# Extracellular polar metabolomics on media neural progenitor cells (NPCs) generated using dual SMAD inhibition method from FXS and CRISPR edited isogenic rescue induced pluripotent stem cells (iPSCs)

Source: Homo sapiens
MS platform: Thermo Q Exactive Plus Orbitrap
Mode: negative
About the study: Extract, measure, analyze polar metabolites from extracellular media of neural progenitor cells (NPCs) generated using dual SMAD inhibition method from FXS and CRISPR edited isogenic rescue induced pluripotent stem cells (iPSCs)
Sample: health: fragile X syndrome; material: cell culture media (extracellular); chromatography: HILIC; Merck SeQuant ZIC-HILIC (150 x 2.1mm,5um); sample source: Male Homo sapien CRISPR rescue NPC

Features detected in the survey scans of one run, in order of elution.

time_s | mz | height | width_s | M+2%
453 | 152.045 | 2.3e5 | 9 | -
453 | 166.061 | 2.1e5 | 6 | -
453 | 259.921 | 2.1e5 | 13 | -
453 | 158.046 | 2.0e5 | 9 | -
453 | 123.019 | 1.7e5 | 10 | -
453 | 150.030 | 1.7e5 | 6 | -
453 | 188.057 | 1.6e5 | 14 | -
453 | 138.066 | 1.6e5 | 6 | -
453 | 120.019 | 1.5e5 | 9 | -
453 | 134.071 | 1.3e5 | 6 | -
453 | 151.061 | 1.3e5 | 7 | -
453 | 146.054 | 1.3e5 | 6 | -
453 | 167.057 | 9.8e4 | 10 | -
453 | 195.051 | 9.3e4 | 10 | -
453 | 176.057 | 8.7e4 | 20 | -
453 | 306.077 | 7.0e4 | 14 | -
454 | 198.954 | 5.2e5 | 14 | -
454 | 348.888 | 3.4e5 | 13 | 7
454 | 257.925 | 2.6e5 | 14 | -
454 | 329.923 | 2.3e5 | 14 | -
454 | 110.925 | 1.9e5 | 20 | -
454 | 112.922 | 1.6e5 | 23 | -
454 | 312.899 | 1.3e5 | 13 | -
454 | 211.073 | 1.0e5 | 23 | -
454 | 328.925 | 9.6e4 | 14 | -
454 | 150.041 | 9.0e4 | 14 | -
454 | 295.050 | 7.6e4 | 21 | -
455 | 346.891 | 7.5e5 | 13 | -
455 | 442.867 | 1.4e5 | 11 | -
456 | 233.924 | 8.5e5 | 16 | -
456 | 292.892 | 7.5e5 | 13 | -
456 | 115.002 | 7.5e5 | 9 | -
456 | 134.882 | 7.4e5 | 19 | -
456 | 146.866 | 7.0e5 | 14 | -
456 | 144.869 | 7.0e5 | 13 | -
456 | 246.057 | 6.1e5 | 17 | -
456 | 268.901 | 3.6e5 | 16 | -
456 | 91.029 | 3.1e5 | 4 | -
456 | 248.054 | 2.6e5 | 17 | -
456 | 196.064 | 2.1e5 | 20 | -
456 | 365.889 | 1.8e5 | 12 | -
456 | 484.880 | 1.8e5 | 13 | 26
456 | 290.906 | 1.6e5 | 17 | -
456 | 430.836 | 1.6e5 | 11 | 30
456 | 270.898 | 1.6e5 | 14 | -
456 | 371.868 | 1.5e5 | 11 | -
456 | 197.957 | 1.5e5 | 13 | -
456 | 187.072 | 1.1e5 | 11 | -
456 | 508.813 | 1.1e5 | 13 | -
456 | 252.942 | 1.0e5 | 11 | -
456 | 180.033 | 9.6e4 | 14 | -
456 | 130.883 | 8.5e4 | 14 | -
456 | 466.869 | 7.1e4 | 9 | -
456 | 372.865 | 1.1e5 | 10 | -
456 | 294.888 | 1.0e5 | 13 | -
456 | 412.824 | 7.1e4 | 11 | 27
457 | 304.063 | 5.6e5 | 16 | -
457 | 187.097 | 2.1e5 | 27 | -
457 | 303.070 | 2.0e5 | 15 | -
457 | 76.011 | 1.4e5 | 31 | -
457 | 388.892 | 1.4e5 | 13 | -
457 | 347.891 | 1.3e5 | 14 | -
457 | 297.004 | 7.8e4 | 11 | -
457 | 352.858 | 7.5e4 | 10 | -
457 | 172.035 | 6.2e4 | 6 | -
457 | 268.913 | 6.0e4 | 9 | -
457 | 346.879 | 2.3e5 | 11 | 50
457 | 293.891 | 1.5e5 | 13 | -
457 | 444.863 | 8.2e4 | 13 | -
459 | 197.022 | 7.5e5 | 14 | -
459 | 364.889 | 7.3e5 | 13 | -
459 | 86.939 | 6.3e5 | 24 | -
459 | 370.869 | 5.9e5 | 10 | -
459 | 234.921 | 5.1e5 | 16 | -
459 | 366.886 | 4.0e5 | 13 | 11
459 | 96.921 | 2.6e5 | 14 | -
459 | 148.863 | 2.5e5 | 14 | -
459 | 311.902 | 2.2e5 | 11 | -
459 | 234.929 | 9.3e4 | 16 | -
459 | 235.921 | 9.2e4 | 14 | -
459 | 424.856 | 8.2e4 | 11 | 59
459 | 269.901 | 7.6e4 | 13 | -
460 | 215.020 | 4.0e5 | 13 | -
460 | 199.019 | 2.4e5 | 16 | -
460 | 279.039 | 1.9e5 | 15 | -
460 | 233.043 | 1.7e5 | 27 | -
460 | 102.018 | 1.3e5 | 26 | -
460 | 345.080 | 1.1e5 | 10 | -
460 | 394.990 | 7.6e4 | 7 | -
460 | 122.897 | 7.4e4 | 11 | -
460 | 268.801 | 6.3e4 | 20 | -
460 | 438.985 | 1.6e5 | 7 | -
460 | 247.061 | 6.7e4 | 19 | -
460 | 370.987 | 6.4e4 | 7 | -
461 | 105.018 | 6.7e5 | 26 | -
461 | 361.007 | 6.4e5 | 7 | -
461 | 377.086 | 6.4e5 | 17 | 30
461 | 120.900 | 5.7e5 | 24 | -
461 | 318.010 | 4.1e5 | 8 | -
461 | 282.034 | 3.9e5 | 6 | -
461 | 121.032 | 2.7e5 | 21 | -
461 | 103.002 | 1.9e5 | 17 | -
461 | 360.011 | 1.7e5 | 6 | -
461 | 99.019 | 1.3e5 | 10 | -
461 | 156.029 | 1.1e5 | 9 | -
461 | 140.045 | 9.7e4 | 9 | -
461 | 113.034 | 9.7e4 | 9 | -
461 | 153.030 | 9.4e4 | 7 | -
461 | 167.045 | 7.8e4 | 7 | -
461 | 247.022 | 7.5e4 | 6 | -
461 | 218.040 | 7.3e4 | 16 | -
461 | 265.019 | 6.5e4 | 9 | -
462 | 471.079 | 7.1e4 | 6 | -
463 | 175.062 | 4.7e5 | 11 | -
463 | 217.021 | 3.6e5 | 13 | -
463 | 171.077 | 2.0e5 | 30 | -
463 | 114.018 | 1.8e5 | 11 | -
463 | 188.057 | 1.6e5 | 10 | -
463 | 143.047 | 1.6e5 | 23 | -
463 | 161.082 | 1.4e5 | 10 | -
463 | 162.077 | 1.1e5 | 7 | -
463 | 216.927 | 1.1e5 | 11 | -
463 | 150.030 | 1.1e5 | 10 | -
463 | 149.035 | 1.1e5 | 10 | -
463 | 168.066 | 9.9e4 | 9 | -
463 | 213.017 | 9.6e4 | 6 | -
463 | 251.105 | 9.4e4 | 18 | -
463 | 443.098 | 9.3e4 | 7 | -
463 | 253.084 | 9.3e4 | 10 | -
463 | 120.037 | 8.8e4 | 7 | -
463 | 154.050 | 8.5e4 | 11 | -
463 | 249.089 | 8.5e4 | 4 | -
463 | 246.099 | 7.8e4 | 43 | -
463 | 226.085 | 7.6e4 | 4 | -
463 | 166.017 | 7.4e4 | 9 | -
463 | 239.068 | 6.4e4 | 4 | -
463 | 281.115 | 6.2e4 | 4 | -
463 | 369.121 | 1.6e5 | 16 | -
464 | 160.896 | 7.4e5 | 21 | -
464 | 162.893 | 7.1e5 | 24 | -
464 | 260.980 | 3.7e5 | 7 | -
464 | 258.982 | 3.6e5 | 6 | -
464 | 217.018 | 3.4e5 | 14 | -
464 | 187.062 | 3.2e5 | 11 | -
464 | 164.890 | 2.6e5 | 26 | -
464 | 167.836 | 1.9e5 | 6 | -
464 | 132.041 | 1.9e5 | 23 | -
464 | 201.801 | 1.8e5 | 9 | -
464 | 306.999 | 1.3e5 | 10 | -
464 | 151.061 | 1.2e5 | 10 | -
464 | 191.093 | 1.2e5 | 10 | -
464 | 171.830 | 1.1e5 | 6 | -
464 | 108.038 | 1.1e5 | 10 | -
464 | 152.034 | 1.1e5 | 21 | -
464 | 169.050 | 9.2e4 | 10 | -
464 | 220.083 | 8.2e4 | 4 | -
464 | 250.948 | 6.3e4 | 18 | -
464 | 256.095 | 6.1e4 | 7 | -
466 | 199.804 | 6.6e5 | 9 | -
466 | 116.034 | 3.3e5 | 44 | -
466 | 164.835 | 2.7e5 | 7 | -
466 | 213.971 | 1.5e5 | 9 | -
466 | 138.019 | 1.4e5 | 10 | -
466 | 179.034 | 1.2e5 | 30 | -
466 | 151.039 | 1.1e5 | 18 | -
466 | 185.045 | 8.3e4 | 6 | -
466 | 150.055 | 7.8e4 | 7 | -
467 | 91.029 | 5.5e5 | 11 | -
467 | 215.135 | 1.9e5 | 6 | -
467 | 185.082 | 1.6e5 | 11 | -
467 | 133.059 | 1.5e5 | 10 | -
467 | 251.024 | 1.5e5 | 9 | -
467 | 196.062 | 1.3e5 | 11 | -
467 | 178.061 | 1.2e5 | 11 | -
467 | 167.034 | 1.1e5 | 14 | -
467 | 147.055 | 1.1e5 | 6 | -
467 | 139.039 | 1.0e5 | 10 | -
467 | 217.072 | 9.7e4 | 7 | -
467 | 221.067 | 8.6e4 | 6 | -
467 | 227.069 | 8.4e4 | 7 | -
467 | 153.066 | 6.5e4 | 6 | -
467 | 338.958 | 6.4e4 | 9 | -
467 | 297.053 | 6.3e4 | 3 | -
469 | 275.000 | 4.7e5 | 11 | -
469 | 210.078 | 2.0e5 | 10 | -
469 | 294.013 | 1.7e5 | 10 | -
469 | 200.093 | 1.7e5 | 9 | -
469 | 276.997 | 1.5e5 | 17 | -
469 | 212.075 | 1.2e5 | 23 | -
469 | 215.009 | 1.1e5 | 10 | -
469 | 164.082 | 9.2e4 | 10 | -
469 | 215.060 | 7.5e4 | 6 | -
469 | 179.051 | 6.9e4 | 6 | -
469 | 88.011 | 6.6e4 | 7 | -
469 | 255.072 | 6.0e4 | 4 | -
469 | 257.819 | 4.4e5 | 6 | -
469 | 259.816 | 1.3e5 | 7 | -
470 | 255.822 | 4.7e5 | 6 | -
470 | 214.932 | 1.6e5 | 7 | -
470 | 303.921 | 1.2e5 | 8 | -
470 | 161.052 | 9.2e4 | 7 | -
470 | 235.040 | 7.1e4 | 11 | -
470 | 246.956 | 6.8e4 | 6 | -
471 | 382.075 | 4.0e5 | 14 | -
471 | 212.020 | 4.0e5 | 9 | -
471 | 257.033 | 1.7e5 | 16 | -
471 | 89.036 | 1.7e5 | 21 | -
471 | 143.070 | 9.0e4 | 10 | -
471 | 157.030 | 8.7e4 | 13 | -
471 | 339.898 | 6.3e4 | 9 | -
471 | 305.918 | 6.0e4 | 10 | -
473 | 211.076 | 5.9e5 | 16 | -
473 | 239.023 | 3.3e5 | 26 | -
473 | 74.992 | 2.1e5 | 13 | -
473 | 144.065 | 1.3e5 | 18 | -
473 | 173.957 | 1.1e5 | 13 | -
473 | 200.041 | 8.2e4 | 7 | -
473 | 341.895 | 8.2e4 | 7 | -
473 | 100.984 | 7.1e4 | 6 | -
473 | 366.049 | 6.1e4 | 9 | -
473 | 256.989 | 6.6e4 | 23 | -
474 | 72.008 | 2.2e5 | 18 | -
474 | 119.024 | 1.5e5 | 7 | -
474 | 215.133 | 1.3e5 | 10 | -
474 | 126.018 | 1.1e5 | 7 | -
474 | 205.159 | 1.1e5 | 9 | -
474 | 205.072 | 9.3e4 | 6 | -
474 | 295.103 | 7.9e4 | 6 | -
474 | 275.036 | 6.2e4 | 7 | -
475 | 331.114 | 2.7e5 | 7 | -
476 | 176.043 | 3.1e5 | 11 | -
476 | 203.056 | 2.0e5 | 26 | -
476 | 123.901 | 1.5e5 | 24 | -
476 | 168.066 | 1.2e5 | 6 | -
476 | 132.019 | 1.2e5 | 6 | -
476 | 78.973 | 1.1e5 | 7 | -
476 | 165.066 | 8.7e4 | 7 | -
476 | 135.019 | 7.5e4 | 7 | -
476 | 365.052 | 7.2e4 | 16 | -
476 | 306.100 | 6.2e4 | 10 | -
476 | 316.115 | 8.3e4 | 23 | -
477 | 196.072 | 3.4e5 | 14 | -
477 | 148.062 | 1.4e5 | 17 | -
477 | 182.056 | 1.2e5 | 14 | -
477 | 199.073 | 1.2e5 | 6 | -
477 | 205.051 | 9.0e4 | 7 | -
477 | 376.082 | 8.5e4 | 17 | -
477 | 370.987 | 8.3e4 | 18 | -
479 | 135.049 | 6.5e5 | 189 | -
479 | 93.044 | 5.0e5 | 17 | -
479 | 110.071 | 4.1e5 | 16 | -
479 | 160.060 | 3.3e5 | 23 | -
479 | 111.007 | 3.2e5 | 20 | -
479 | 94.976 | 2.2e5 | 14 | -
479 | 280.104 | 1.7e5 | 20 | -
479 | 171.102 | 1.2e5 | 23 | -
479 | 227.992 | 1.1e5 | 5 | -
479 | 150.055 | 9.7e4 | 7 | -
479 | 236.052 | 6.5e4 | 12 | -
480 | 334.126 | 4.9e5 | 11 | -
480 | 159.029 | 4.2e5 | 91 | -
480 | 155.058 | 2.7e5 | 14 | -
480 | 225.061 | 2.3e5 | 20 | -
480 | 153.030 | 1.7e5 | 10 | -
480 | 269.088 | 1.4e5 | 17 | -
480 | 111.055 | 1.4e5 | 9 | -
480 | 130.061 | 1.3e5 | 9 | -
480 | 268.104 | 1.2e5 | 7 | -
480 | 175.024 | 1.1e5 | 9 | -
480 | 139.003 | 8.6e4 | 14 | -
480 | 340.203 | 7.1e4 | 20 | -
481 | 114.027 | 7.1e5 | 24 | -
481 | 359.120 | 5.7e5 | 13 | -
481 | 169.097 | 3.2e5 | 17 | -
481 | 120.995 | 1.9e5 | 24 | -
481 | 298.990 | 1.6e5 | 9 | -
481 | 81.033 | 1.6e5 | 30 | -
481 | 282.034 | 1.4e5 | 13 | -
481 | 326.188 | 1.4e5 | 20 | -
481 | 110.974 | 1.4e5 | 24 | -
481 | 242.052 | 1.1e5 | 17 | -
481 | 161.052 | 1.0e5 | 6 | -
481 | 153.016 | 9.7e4 | 14 | -
481 | 349.162 | 9.5e4 | 13 | -
481 | 220.101 | 8.7e4 | 9 | -
481 | 317.001 | 6.2e4 | 4 | -
482 | 383.065 | 5.8e5 | 11 | -
482 | 307.084 | 8.3e4 | 14 | -
483 | 91.029 | 8.5e5 | 16 | -
483 | 401.076 | 7.5e5 | 12 | -
483 | 283.030 | 5.0e5 | 14 | -
483 | 221.012 | 2.9e5 | 26 | -
483 | 238.095 | 2.6e5 | 13 | 43
483 | 339.200 | 2.6e5 | 15 | -
483 | 312.172 | 1.2e5 | 19 | -
483 | 138.055 | 1.1e5 | 16 | -
483 | 244.083 | 1.1e5 | 21 | -
483 | 250.093 | 9.4e4 | 4 | -
483 | 180.041 | 9.3e4 | 9 | -
483 | 238.083 | 8.8e4 | 13 | -
483 | 282.111 | 8.6e4 | 6 | -
483 | 238.108 | 8.3e4 | 27 | -
483 | 298.106 | 7.6e4 | 14 | -
483 | 367.125 | 1.0e5 | 11 | -
483 | 267.100 | 9.9e4 | 6 | -
483 | 280.979 | 7.4e4 | 14 | -
484 | 121.040 | 8.2e5 | 84 | -
484 | 186.078 | 7.8e5 | 7 | -
484 | 90.008 | 7.5e5 | 7 | -
484 | 133.051 | 7.4e5 | 9 | -
484 | 163.061 | 7.2e5 | 13 | -
484 | 149.044 | 5.8e5 | 28 | -
484 | 118.979 | 5.6e5 | 20 | -
484 | 175.062 | 5.4e5 | 8 | -
484 | 216.088 | 5.0e5 | 43 | -
484 | 172.062 | 4.8e5 | 7 | -
484 | 202.073 | 4.7e5 | 8 | -
484 | 137.035 | 4.5e5 | 30 | -
484 | 189.077 | 4.2e5 | 7 | -
484 | 173.046 | 4.2e5 | 8 | -
484 | 187.062 | 4.1e5 | 7 | -
484 | 148.990 | 4.1e5 | 17 | -
484 | 198.078 | 4.1e5 | 7 | -
484 | 213.089 | 3.8e5 | 8 | -
484 | 322.114 | 3.7e5 | 6 | -
484 | 190.073 | 3.7e5 | 8 | -
484 | 177.077 | 3.6e5 | 7 | -
484 | 546.173 | 3.5e5 | 10 | -
484 | 144.056 | 3.4e5 | 7 | -
484 | 133.040 | 3.4e5 | 7 | -
484 | 146.071 | 3.3e5 | 10 | -
484 | 214.073 | 3.3e5 | 7 | -
484 | 160.051 | 3.2e5 | 7 | -
484 | 116.024 | 3.2e5 | 7 | -
484 | 158.046 | 3.2e5 | 7 | -
484 | 184.061 | 3.1e5 | 14 | -
484 | 99.044 | 3.1e5 | 44 | -
484 | 146.035 | 3.1e5 | 8 | -
484 | 228.089 | 3.0e5 | 4 | -
484 | 200.093 | 3.0e5 | 4 | -
484 | 135.055 | 3.0e5 | 9 | -
484 | 201.078 | 2.9e5 | 6 | -
484 | 96.984 | 2.9e5 | 44 | -
484 | 183.067 | 2.9e5 | 4 | -
484 | 210.078 | 2.8e5 | 6 | -
484 | 225.089 | 2.8e5 | 8 | -
484 | 188.057 | 2.7e5 | 7 | -
484 | 196.062 | 2.6e5 | 7 | -
484 | 155.035 | 2.6e5 | 4 | -
484 | 119.024 | 2.5e5 | 7 | -
484 | 212.094 | 2.5e5 | 7 | -
484 | 490.978 | 2.3e5 | 14 | -
484 | 164.046 | 2.3e5 | 8 | -
484 | 138.066 | 2.3e5 | 11 | -
484 | 223.073 | 2.2e5 | 4 | -
484 | 265.148 | 2.2e5 | 23 | -
484 | 174.066 | 2.1e5 | 6 | -
484 | 255.100 | 2.1e5 | 4 | -
484 | 161.082 | 2.1e5 | 7 | -
484 | 243.100 | 2.0e5 | 3 | -
484 | 191.057 | 2.0e5 | 6 | -
484 | 177.040 | 1.9e5 | 18 | -
484 | 232.083 | 1.9e5 | 7 | -
484 | 89.013 | 1.9e5 | 6 | -
484 | 417.155 | 1.8e5 | 13 | -
484 | 205.072 | 1.8e5 | 6 | -
484 | 252.100 | 1.8e5 | 3 | -
484 | 156.056 | 1.8e5 | 6 | -
484 | 226.072 | 1.8e5 | 5 | -
484 | 127.039 | 1.8e5 | 28 | -
484 | 185.082 | 1.8e5 | 7 | -
484 | 116.927 | 1.8e5 | 17 | -
484 | 163.049 | 1.8e5 | 27 | -
484 | 203.093 | 1.7e5 | 7 | -
484 | 204.088 | 1.7e5 | 7 | -
484 | 227.104 | 1.6e5 | 3 | -
484 | 120.019 | 1.6e5 | 9 | -
484 | 239.105 | 1.6e5 | 6 | -
484 | 191.093 | 1.5e5 | 7 | -
484 | 119.060 | 1.5e5 | 9 | -
484 | 242.104 | 1.5e5 | 6 | -
484 | 142.038 | 1.4e5 | 20 | -
484 | 176.046 | 1.4e5 | 6 | -
484 | 230.104 | 1.4e5 | 6 | -
484 | 193.072 | 1.4e5 | 27 | -
484 | 178.061 | 1.4e5 | 9 | -
484 | 199.073 | 1.4e5 | 7 | -
484 | 224.094 | 1.3e5 | 8 | -
484 | 213.077 | 1.2e5 | 6 | -
484 | 257.115 | 1.2e5 | 4 | -
484 | 264.100 | 1.2e5 | 4 | -
484 | 217.072 | 1.2e5 | 14 | -
484 | 136.039 | 1.1e5 | 23 | -
484 | 226.109 | 1.1e5 | 4 | -
484 | 190.061 | 1.0e5 | 7 | -
484 | 185.046 | 1.0e5 | 8 | -
484 | 262.093 | 1.0e5 | 17 | -
484 | 238.073 | 1.0e5 | 4 | -
484 | 222.078 | 1.0e5 | 4 | -
484 | 254.104 | 9.8e4 | 4 | -
